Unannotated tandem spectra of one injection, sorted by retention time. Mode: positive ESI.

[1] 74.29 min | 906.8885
BIG PEAKS (above 30% of base peak): m/z 605.6109 607.7044
MID-SIZE PEAKS (5-30%): m/z 577.7210 579.6390 604.5645 606.8132 624.7107 625.6337 633.7002 635.7413 646.5875 647.6925 821.6305 888.8068 889.8378
SMALL PEAKS (below 5%): m/z 283.1836 287.0243 661.8073

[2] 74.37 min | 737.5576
BIG PEAKS (above 30% of base peak): m/z 475.3525 601.8461 613.5568 663.6312 719.7462
MID-SIZE PEAKS (5-30%): m/z 184.0866 210.9839 245.2773 295.2816 369.3257 385.3164 466.4005 483.4390 495.4290 519.4731 679.6126 695.5226 720.6209

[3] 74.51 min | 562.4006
BIG PEAKS (above 30% of base peak): m/z 544.5501 545.4416
MID-SIZE PEAKS (5-30%): m/z 195.1333 206.2243 255.3054 275.2971 282.3524 310.3227 312.2734 366.2973 367.4381 461.4951 474.8875 483.8617 492.5919 501.2660 502.8718 527.6068

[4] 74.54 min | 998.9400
BIG PEAKS (above 30% of base peak): m/z 913.9197 980.5201 981.2911 982.0709
MID-SIZE PEAKS (5-30%): m/z 598.5538 629.5486 630.4583 631.5696 649.9332 651.8033 660.6619 661.9586 669.2225 716.7860 719.4308 783.0963 938.7282 953.1044

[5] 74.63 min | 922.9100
BIG PEAKS (above 30% of base peak): m/z 551.5743 649.7400
MID-SIZE PEAKS (5-30%): m/z 537.5071 577.6096 591.9296 593.5844 621.6660 635.7338 640.7169 663.6369 667.5029 677.8217 837.6909 904.5952 905.5576
SMALL PEAKS (below 5%): m/z 565.4872 620.5367 650.6886

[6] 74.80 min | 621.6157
BIG PEAKS (above 30% of base peak): m/z 183.2369 197.2016 211.0669 239.2151 365.4014 603.5233
MID-SIZE PEAKS (5-30%): m/z 113.1406 141.1805 155.1758 169.1618 225.2174 295.2956 309.3305 325.3766 337.3481 604.5592 605.4747 613.0938

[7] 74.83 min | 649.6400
BIG PEAKS (above 30% of base peak): m/z 375.4620 391.4601 392.3975 393.4638 632.0004
MID-SIZE PEAKS (5-30%): m/z 155.1774 183.1728 184.1674 211.2031 281.3116 319.2832 346.3618 347.3651 365.4434 373.4204 374.4396 593.3976 632.8278

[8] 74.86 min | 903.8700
BIG PEAKS (above 30% of base peak): m/z 647.6832
MID-SIZE PEAKS (5-30%): m/z 551.5432 603.7013 604.6021 619.6787 621.7418 886.9714
SMALL PEAKS (below 5%): m/z 257.2369 576.2914 579.6317 601.6262 602.6295 606.6234 675.8068

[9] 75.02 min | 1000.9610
BIG PEAKS (above 30% of base peak): m/z 671.9971 701.8055 915.6256 982.7569 983.9175
MID-SIZE PEAKS (5-30%): m/z 353.2933 595.3470 603.6411 605.6278 633.6387 687.7703 700.0246 707.6788 713.9998 727.9247 729.6998 732.7234 965.1295

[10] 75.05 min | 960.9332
BIG PEAKS (above 30% of base peak): m/z 577.7119 603.7347 661.6560 687.7465 943.8459
MID-SIZE PEAKS (5-30%): m/z 287.1024 547.6279 549.6398 605.8204 610.6424 659.7995 663.8387 689.6003 720.5107 739.8297 756.4351 824.6857 831.9449

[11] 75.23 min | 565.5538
BIG PEAKS (above 30% of base peak): m/z 253.3046 291.3066 297.2745 309.3094
MID-SIZE PEAKS (5-30%): m/z 113.1278 127.0819 141.1268 155.1977 169.1186 197.1767 239.2252 281.2668 299.2772 325.3212 327.3755 341.3822 547.4239 548.3725

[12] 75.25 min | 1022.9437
BIG PEAKS (above 30% of base peak): m/z 677.7778 738.7691 740.7573 1005.9908
MID-SIZE PEAKS (5-30%): m/z 311.2525 625.5917 626.6001 653.6835 654.7287 664.6952 665.5880 690.9905 707.7686 714.7643 718.9044 739.7450 741.7386 742.8863

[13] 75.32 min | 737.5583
BIG PEAKS (above 30% of base peak): m/z 263.2737 438.4324 719.6326 720.5370
MID-SIZE PEAKS (5-30%): m/z 211.2522 293.2379 299.3262 413.3973 449.3304 475.4424 519.4134 522.7023 577.1295 581.6577 601.6491 634.6080 663.4586 681.5040

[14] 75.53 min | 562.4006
BIG PEAKS (above 30% of base peak): m/z 544.5703 545.3777
MID-SIZE PEAKS (5-30%): m/z 224.1173 238.0872 255.2528 279.2466 280.2902 308.2292 380.2353 449.5128 450.5259 475.3529 502.5495 526.6132 527.5325 545.9975 546.9887 553.8303

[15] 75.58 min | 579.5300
BIG PEAKS (above 30% of base peak): m/z 239.2102 267.2693
MID-SIZE PEAKS (5-30%): m/z 123.0464 137.1229 165.1812 240.2143 249.2403 265.2544 266.2572 309.3403 323.3426 425.3011 453.3244 454.3922 561.4456 562.5593 570.8289 571.4839

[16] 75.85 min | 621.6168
BIG PEAKS (above 30% of base peak): m/z 239.2753 297.3020 309.2536 347.3438 365.3347 603.5724
MID-SIZE PEAKS (5-30%): m/z 113.0922 127.0793 141.0637 155.1722 183.0909 197.2457 211.1438 225.2563 253.3062 281.3487 324.2890 604.5786

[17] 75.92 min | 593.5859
BIG PEAKS (above 30% of base peak): m/z 309.3568 575.6488 585.2665
MID-SIZE PEAKS (5-30%): m/z 137.1275 197.1949 253.2521 267.3147 291.2706 297.2317 325.3723 327.2849 337.3857 458.9200 519.7382 535.2690 557.6199 576.4547 577.4842

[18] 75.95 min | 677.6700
BIG PEAKS (above 30% of base peak): m/z 392.3651 393.4534 659.6902 660.5742
MID-SIZE PEAKS (5-30%): m/z 155.1481 184.0675 222.1931 225.2474 233.1658 253.2733 309.3802 323.2343 354.2324 369.4099 373.4588 376.3771 617.4676 621.5059

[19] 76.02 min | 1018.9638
BIG PEAKS (above 30% of base peak): m/z 605.6016 717.7471 719.7632
MID-SIZE PEAKS (5-30%): m/z 577.5331 633.6584 663.6545 689.7234 691.7523 745.7816 1002.0227
SMALL PEAKS (below 5%): m/z 635.6553 661.7333

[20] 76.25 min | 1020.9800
BIG PEAKS (above 30% of base peak): m/z 606.6128 607.7150 634.6266 691.7343 718.8065 719.7625 720.7895 721.7364
MID-SIZE PEAKS (5-30%): m/z 605.5898 633.6713 635.5948 662.8387 663.8145 690.6985 692.7877 717.8088 746.8605 1004.0583

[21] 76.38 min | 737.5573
BIG PEAKS (above 30% of base peak): m/z 263.2965 475.3979 719.6743
MID-SIZE PEAKS (5-30%): m/z 189.2359 265.2623 285.2550 321.2943 483.4224 519.3546 523.6505 591.7528 596.7222 613.6935 625.8186 663.5821 677.5510 679.7862 681.7666

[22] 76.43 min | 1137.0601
BIG PEAKS (above 30% of base peak): m/z 862.8939 863.8896
MID-SIZE PEAKS (5-30%): m/z 834.8542 835.8650 862.0035
SMALL PEAKS (below 5%): m/z 834.0064

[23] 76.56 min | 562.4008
BIG PEAKS (above 30% of base peak): m/z 544.4247 545.4181
MID-SIZE PEAKS (5-30%): m/z 164.1977 238.2527 288.3352 298.3256 312.2711 326.2266 376.9684 424.3997 435.2646 475.5220 501.5299 502.6772 516.5121 527.4016 535.1472 554.2201

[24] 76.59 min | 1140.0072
BIG PEAKS (above 30% of base peak): m/z 1140.0111
MID-SIZE PEAKS (5-30%): m/z 861.7889 862.7979 883.7690
SMALL PEAKS (below 5%): m/z 127.8350 320.6733 325.1808 330.9761 378.2289 425.8776 478.3338 645.9832 833.7639 855.7302 884.7780 956.0167 981.0798 1051.8024

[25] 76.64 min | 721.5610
BIG PEAKS (above 30% of base peak): m/z 184.0120 595.4747 606.4654 661.5649 703.8061 704.5514
MID-SIZE PEAKS (5-30%): m/z 185.1124 465.3262 467.4339 479.5594 533.5837 580.7170 585.5492 597.5977 623.7620 663.9792 678.2925 714.2420

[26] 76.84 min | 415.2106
BIG PEAKS (above 30% of base peak): m/z 119.0628
MID-SIZE PEAKS (5-30%): m/z 127.0192 133.1155 277.1676 295.1390 397.3558
SMALL PEAKS (below 5%): m/z 91.1055 247.1269

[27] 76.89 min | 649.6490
BIG PEAKS (above 30% of base peak): m/z 155.1314 169.1322 183.2258 197.2133 211.1902 225.2011 239.2720 253.3154 297.3355 393.4710 631.6874 632.5658
MID-SIZE PEAKS (5-30%): m/z 141.1226 257.2779 298.3406 394.3967 593.3932 619.7086

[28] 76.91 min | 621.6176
BIG PEAKS (above 30% of base peak): m/z 141.1205 169.0901 197.2312 267.3359 309.3183 319.3317 325.3633 337.4189 603.5737 604.6324
MID-SIZE PEAKS (5-30%): m/z 113.1305 155.1746 183.2136 207.2096 225.2593 239.2867 253.2359 291.2830

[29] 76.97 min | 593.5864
BIG PEAKS (above 30% of base peak): m/z 309.2898 575.7333 576.4692 585.1174
MID-SIZE PEAKS (5-30%): m/z 155.1575 169.1667 197.2503 221.0894 239.2575 267.2578 281.2953 297.3458 325.2568 337.3765 533.3884 562.0452 577.1733 585.9800

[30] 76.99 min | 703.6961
BIG PEAKS (above 30% of base peak): m/z 184.0194
MID-SIZE PEAKS (5-30%): m/z 293.3347 340.3264 364.3496 365.3255 391.4434 393.4803 419.4554 605.4546 685.7275 703.7040
SMALL PEAKS (below 5%): m/z 169.1974 207.1967 253.3159 339.3827 363.3905 583.7515 686.8509

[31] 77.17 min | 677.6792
BIG PEAKS (above 30% of base peak): m/z 183.1722 239.2055 393.4206 617.4843 659.7279 660.4781
MID-SIZE PEAKS (5-30%): m/z 184.1257 240.2357 267.2526 282.9789 285.3265 369.4482 370.3510 375.4615 409.4506 546.6061 621.5789 659.0772

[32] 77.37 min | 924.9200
BIG PEAKS (above 30% of base peak): m/z 665.6263 907.7072
MID-SIZE PEAKS (5-30%): m/z 293.2489 311.2345 313.2554 566.1888 577.5959 578.7768 597.2139 603.6743 605.7952 625.7737 664.2560 665.0020 681.7048 735.6644 889.8980 906.4044

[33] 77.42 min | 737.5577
BIG PEAKS (above 30% of base peak): m/z 263.2227 613.5978 663.4597 719.6860
MID-SIZE PEAKS (5-30%): m/z 185.0962 301.2953 457.3745 475.4241 519.5104 550.3016 578.6270 583.6785 601.6235 604.7789 624.8409 677.6609 679.5722 720.6953

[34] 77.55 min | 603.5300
BIG PEAKS (above 30% of base peak): m/z 247.2772 265.2342 341.3251
MID-SIZE PEAKS (5-30%): m/z 135.0874 163.1981 165.1972 245.2885 263.3188 267.2817 305.2574 319.2982 321.2578 333.3370 339.3619 529.6058 547.5101 585.6201 586.4845

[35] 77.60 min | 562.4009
BIG PEAKS (above 30% of base peak): m/z 544.4608 545.4397
MID-SIZE PEAKS (5-30%): m/z 185.0999 256.2599 265.1554 280.3034 308.3352 312.3853 324.3749 325.3364 340.3105 394.4539 426.6611 427.4244 437.1193 475.2565 502.3844 526.5165

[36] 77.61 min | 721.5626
BIG PEAKS (above 30% of base peak): m/z 184.0731
MID-SIZE PEAKS (5-30%): m/z 181.0813 185.0770 193.7919 267.1990 274.9021 323.7055 423.0352 469.1895 485.0011 506.0941 595.3298 666.5883 714.4045
SMALL PEAKS (below 5%): m/z 317.3406

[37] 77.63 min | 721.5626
BIG PEAKS (above 30% of base peak): m/z 184.0282 595.4141 661.5355 704.5621
MID-SIZE PEAKS (5-30%): m/z 185.1345 297.2681 469.2563 483.3644 575.6897 580.5439 586.4960 596.4464 597.6046 606.4259 663.5989 687.8993 703.6004
SMALL PEAKS (below 5%): m/z 460.1664

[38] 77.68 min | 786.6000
BIG PEAKS (above 30% of base peak): m/z 184.0396
MID-SIZE PEAKS (5-30%): m/z 504.3386 531.5792 645.8571 674.5485 704.7138 768.6091 769.5684
SMALL PEAKS (below 5%): m/z 185.0494 195.0005 392.3920 417.4055 475.4028 485.5251 529.7112 546.5317 727.5750 751.7312

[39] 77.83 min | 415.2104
BIG PEAKS (above 30% of base peak): m/z 119.0477
MID-SIZE PEAKS (5-30%): m/z 127.1204 277.0715 295.1563 397.2447
SMALL PEAKS (below 5%): m/z 91.0573 133.0630 151.0984 247.1530 279.1699

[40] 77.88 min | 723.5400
BIG PEAKS (above 30% of base peak): m/z 599.5860
MID-SIZE PEAKS (5-30%): m/z 249.2310 364.3511 587.6256 597.5114 606.3876 625.5103 662.5659 663.6329 664.6337 705.6273 706.6356
SMALL PEAKS (below 5%): m/z 359.2896 565.0787 582.5090 593.5626 608.5283 681.6470

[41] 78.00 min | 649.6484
BIG PEAKS (above 30% of base peak): m/z 365.4376 631.6124 649.6516
MID-SIZE PEAKS (5-30%): m/z 155.1713 169.1691 183.1559 197.1442 225.2389 239.2881 325.3841 347.3839 392.4224 409.4937 613.9072 632.5897 641.0274
SMALL PEAKS (below 5%): m/z 257.2368 297.2601

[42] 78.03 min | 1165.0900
BIG PEAKS (above 30% of base peak): m/z 862.9526 863.8880 890.9046 891.9156
MID-SIZE PEAKS (5-30%): m/z 861.9343 889.9651
SMALL PEAKS (below 5%): m/z 893.2242

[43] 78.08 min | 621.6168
BIG PEAKS (above 30% of base peak): m/z 225.2154 239.2648 347.4241 365.3578 366.3803 603.6171 604.6029
MID-SIZE PEAKS (5-30%): m/z 141.0980 155.1993 169.1424 182.8740 211.2675 257.2781 297.2655 326.3449 339.3872 565.4888 577.5467

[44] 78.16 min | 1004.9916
BIG PEAKS (above 30% of base peak): m/z 607.6389 619.5443 689.7027 701.7934 705.9513 739.1082 745.9490 746.7849 885.1536 919.6802 927.9769 986.5693 987.3723
MID-SIZE PEAKS (5-30%): m/z 597.1716 715.0212 843.6425 849.6078 923.7856

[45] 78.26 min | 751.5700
BIG PEAKS (above 30% of base peak): m/z 364.2526 365.3423 388.4315 390.3282 391.3431 392.3855 610.6071 627.6221 733.6778
MID-SIZE PEAKS (5-30%): m/z 266.3092 298.7636 361.2701 387.4173 406.4205 508.6633 521.3257 553.1093 599.3984

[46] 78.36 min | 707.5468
BIG PEAKS (above 30% of base peak): m/z 184.0316 689.6672
MID-SIZE PEAKS (5-30%): m/z 185.0907 481.2792 506.5466 527.4240 566.8054 581.4772 592.2476 667.4138 690.5683
SMALL PEAKS (below 5%): m/z 405.4154 465.3737 497.5860 561.6543 647.5294 649.2687 665.3925

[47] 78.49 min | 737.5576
BIG PEAKS (above 30% of base peak): m/z 263.2114 720.3016
MID-SIZE PEAKS (5-30%): m/z 361.3116 475.2725 494.5723 519.4189 583.5466 601.5527 611.4000 613.5911 639.6228 652.1520 656.4609 677.4451 678.4885 694.4773 719.3662 722.3741

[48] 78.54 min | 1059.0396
BIG PEAKS (above 30% of base peak): m/z 548.2524 656.2808 820.5773 974.8442 983.4584 1005.1622 1040.4750 1041.3746 1042.0630
MID-SIZE PEAKS (5-30%): m/z 333.3348 355.2662 427.3375 667.6982 761.9841 785.6525 787.7648 799.9453 806.6069

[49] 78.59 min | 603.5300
BIG PEAKS (above 30% of base peak): m/z 265.1809 339.2878 341.4035
MID-SIZE PEAKS (5-30%): m/z 149.1386 163.1738 247.2396 263.2980 266.2745 267.2818 313.2246 319.3415 321.3634 333.3127 342.3384 519.3151 529.5526 585.4504 586.5060

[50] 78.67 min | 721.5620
BIG PEAKS (above 30% of base peak): m/z 183.9932 595.3342 606.4576 703.7797 704.4593
MID-SIZE PEAKS (5-30%): m/z 185.1152 283.1192 469.2993 580.3686 596.2413 597.5925 647.2679 661.5024 685.5568 686.9463 694.1876 702.9752 705.3028

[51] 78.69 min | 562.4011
BIG PEAKS (above 30% of base peak): m/z 544.4724 545.5966
MID-SIZE PEAKS (5-30%): m/z 236.2250 237.2523 263.2667 264.2269 280.2130 339.2280 377.3455 434.5335 468.7875 474.5200 480.5266 503.4077 519.1655 526.7163 543.2560 553.0363

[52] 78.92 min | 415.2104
BIG PEAKS (above 30% of base peak): m/z 119.0439
MID-SIZE PEAKS (5-30%): m/z 295.1507 397.3016
SMALL PEAKS (below 5%): m/z 127.0834 132.9960 247.0948 276.9991 279.0404

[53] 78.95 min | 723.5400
BIG PEAKS (above 30% of base peak): m/z 599.5663
MID-SIZE PEAKS (5-30%): m/z 364.3332 365.4070 559.9862 577.7005 597.4360 617.8547 625.7492 664.5980 705.6444 706.5333
SMALL PEAKS (below 5%): m/z 184.1093 267.1134 298.6970 360.3610 471.1827 608.5058 663.5319

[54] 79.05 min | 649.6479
BIG PEAKS (above 30% of base peak): m/z 183.2324 197.2076 211.2384 253.3020 393.4008 631.6671 632.6817
MID-SIZE PEAKS (5-30%): m/z 127.1177 141.1398 155.1215 169.1642 249.2181 339.3079 381.2824 394.4327 409.6653 547.5081 633.5598

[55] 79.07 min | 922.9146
BIG PEAKS (above 30% of base peak): m/z 565.4022 577.5406 579.6257 603.7496 622.6850 623.6238 649.7380 663.9398 837.7231 895.9722 905.6150
MID-SIZE PEAKS (5-30%): m/z 536.5038 594.1574 637.6517 640.6952 665.7836 770.7456 824.7656

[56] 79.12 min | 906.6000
BIG PEAKS (above 30% of base peak): m/z 605.5855 646.5388 821.6836 889.9132
MID-SIZE PEAKS (5-30%): m/z 286.9355 559.6599 576.4481 577.5975 606.5132 607.6848 624.6225 633.7001 635.6743 645.5336 650.7394 782.7662 819.7366 888.8976

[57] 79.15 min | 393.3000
BIG PEAKS (above 30% of base peak): m/z 239.1379 281.1292 375.2817
MID-SIZE PEAKS (5-30%): m/z 140.9661 188.0208 203.2016 245.2603 253.1712 256.9135 261.2200 295.1747 305.2501 319.2839 320.1646 322.2424 333.0129 361.4028 376.2591

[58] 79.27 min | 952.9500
BIG PEAKS (above 30% of base peak): m/z 867.7935 952.9473
MID-SIZE PEAKS (5-30%): m/z 397.3664 605.6414 607.7016 651.5492 677.8775 678.6877 689.8289 704.8801 711.5330 785.6829 866.0160 868.6976 893.6912 917.7963 934.8210 935.9423

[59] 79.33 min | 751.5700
BIG PEAKS (above 30% of base peak): m/z 277.3012 364.2885 365.2747 387.3713 388.2966 390.3577 391.3286 610.6114 627.7141 733.6618
MID-SIZE PEAKS (5-30%): m/z 331.2573 361.3678 362.3556 508.5574 645.6660 730.8245 732.9221 734.5560

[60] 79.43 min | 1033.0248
BIG PEAKS (above 30% of base peak): m/z 947.6364 948.5811 1015.0376
MID-SIZE PEAKS (5-30%): m/z 415.0898 457.3397 500.2414 637.6809 647.6580 767.8148 771.8569 822.6634 840.6699 851.7675 931.6900 932.7130 975.2136 990.9955 998.3895

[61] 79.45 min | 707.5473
BIG PEAKS (above 30% of base peak): m/z 184.0493 689.8361
MID-SIZE PEAKS (5-30%): m/z 185.0242 255.2192 283.2119 361.3975 561.6680 565.8121 571.3664 577.6118 579.6893 581.3605 583.6076 592.5703 648.3607 661.7674 675.5847 688.9747

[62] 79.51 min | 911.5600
BIG PEAKS (above 30% of base peak): m/z 651.5949
MID-SIZE PEAKS (5-30%): m/z 282.9826 629.6604 649.5421 650.6783 669.6184
SMALL PEAKS (below 5%): m/z 284.0483 626.7411

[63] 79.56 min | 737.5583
BIG PEAKS (above 30% of base peak): m/z 263.3002
MID-SIZE PEAKS (5-30%): m/z 184.0977 319.3697 339.1962 347.3948 367.4312 467.1603 473.5072 483.0551 520.2083 591.6060 601.6648 604.3614 613.5770 625.8627 677.5323 719.5840 720.6795

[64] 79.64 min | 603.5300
BIG PEAKS (above 30% of base peak): m/z 265.2755 341.3324 603.5251
MID-SIZE PEAKS (5-30%): m/z 135.0831 245.2847 247.2831 263.2816 267.3140 313.2988 319.2077 321.3241 333.2610 339.3280 529.5669 547.5164 585.4720 586.4770 594.5471

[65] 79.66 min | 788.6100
BIG PEAKS (above 30% of base peak): m/z 184.0443
MID-SIZE PEAKS (5-30%): m/z 531.4995 603.6736 607.4653 647.6000 729.5974 745.6355 753.5709 770.2971 770.9580 771.7800
SMALL PEAKS (below 5%): m/z 185.0722 309.3487 476.3419 532.6058 606.6343 648.5345 730.7009

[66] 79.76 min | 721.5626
BIG PEAKS (above 30% of base peak): m/z 184.0992 595.4309 703.8948
MID-SIZE PEAKS (5-30%): m/z 469.2393 575.5026 597.6016 606.4998 623.7422 661.7167 665.5540 704.7347
SMALL PEAKS (below 5%): m/z 255.2717 352.3616 438.1715 470.3955 640.1260 693.8741 712.7643

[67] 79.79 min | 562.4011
BIG PEAKS (above 30% of base peak): m/z 544.6054 545.5284
MID-SIZE PEAKS (5-30%): m/z 199.1800 227.2542 238.0765 255.2205 264.2563 280.3319 326.3090 374.9148 464.4003 475.4323 477.3695 489.4053 517.4290 526.6473 546.2396
SMALL PEAKS (below 5%): m/z 483.4799

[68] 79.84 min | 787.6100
BIG PEAKS (above 30% of base peak): m/z 184.0278
MID-SIZE PEAKS (5-30%): m/z 185.0592 210.9980 475.4586 531.5318 545.5780 558.6644 559.6615 573.5499 606.4069 729.6479 745.6738 769.4824
SMALL PEAKS (below 5%): m/z 508.3932 538.3878 560.5959 641.8471 702.2336

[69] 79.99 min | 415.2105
BIG PEAKS (above 30% of base peak): m/z 119.0520
MID-SIZE PEAKS (5-30%): m/z 127.0526 132.9705 277.1284 295.0870 397.3116
SMALL PEAKS (below 5%): m/z 91.1169 151.1275 247.1664 259.1237 279.1863 371.2924

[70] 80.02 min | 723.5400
BIG PEAKS (above 30% of base peak): m/z 599.5790
MID-SIZE PEAKS (5-30%): m/z 364.2749 561.0029 577.7017 620.9529 680.7687 705.8115 706.6317
SMALL PEAKS (below 5%): m/z 249.2253 290.2673 340.1694 365.4238 425.3646 470.7202 519.3478 597.3567 600.6792 608.4466

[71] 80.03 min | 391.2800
BIG PEAKS (above 30% of base peak): m/z 149.0230
MID-SIZE PEAKS (5-30%): m/z 133.0866 140.9228 154.1425 162.9382 204.7696 219.1162 248.1171 288.1194 294.3161 354.2657 368.6610
SMALL PEAKS (below 5%): m/z 112.9817

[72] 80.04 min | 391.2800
BIG PEAKS (above 30% of base peak): m/z 113.1263 148.9779 195.1192 261.0758 279.1038
MID-SIZE PEAKS (5-30%): m/z 89.1031 133.1404 167.0261 177.0715 275.2691 285.3032 294.3292 347.4035 373.2985 374.2858
SMALL PEAKS (below 5%): m/z 247.1085 293.1608 331.1627

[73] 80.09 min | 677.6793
BIG PEAKS (above 30% of base peak): m/z 659.7252 660.5598
MID-SIZE PEAKS (5-30%): m/z 174.0456 197.0079 211.1567 295.3531 309.2603 337.3803 365.4409 367.2661 375.6670 393.3310 503.0247 505.5857 531.3836 617.5614 621.3204 635.6622

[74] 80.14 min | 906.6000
BIG PEAKS (above 30% of base peak): m/z 577.7935 605.6415 607.6369 646.6281 821.6439
MID-SIZE PEAKS (5-30%): m/z 396.7033 604.7285 623.5789 624.4750 626.7916 635.7808 650.5341 663.6011 757.8111 770.7256 872.2937 875.7915 889.6722

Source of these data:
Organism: Homo sapiens
MS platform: LTQ Orbitrap Velos
Preparation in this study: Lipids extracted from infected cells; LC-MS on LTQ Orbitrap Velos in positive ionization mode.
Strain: 2B4
Dose: MOI 5
Treatment: icSARS-CoV delta ORF6 mutant infection
Time: 24 h post-infection
Material: cells
Method: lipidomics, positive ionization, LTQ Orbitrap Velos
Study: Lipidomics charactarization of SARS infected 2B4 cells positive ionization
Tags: proteomics
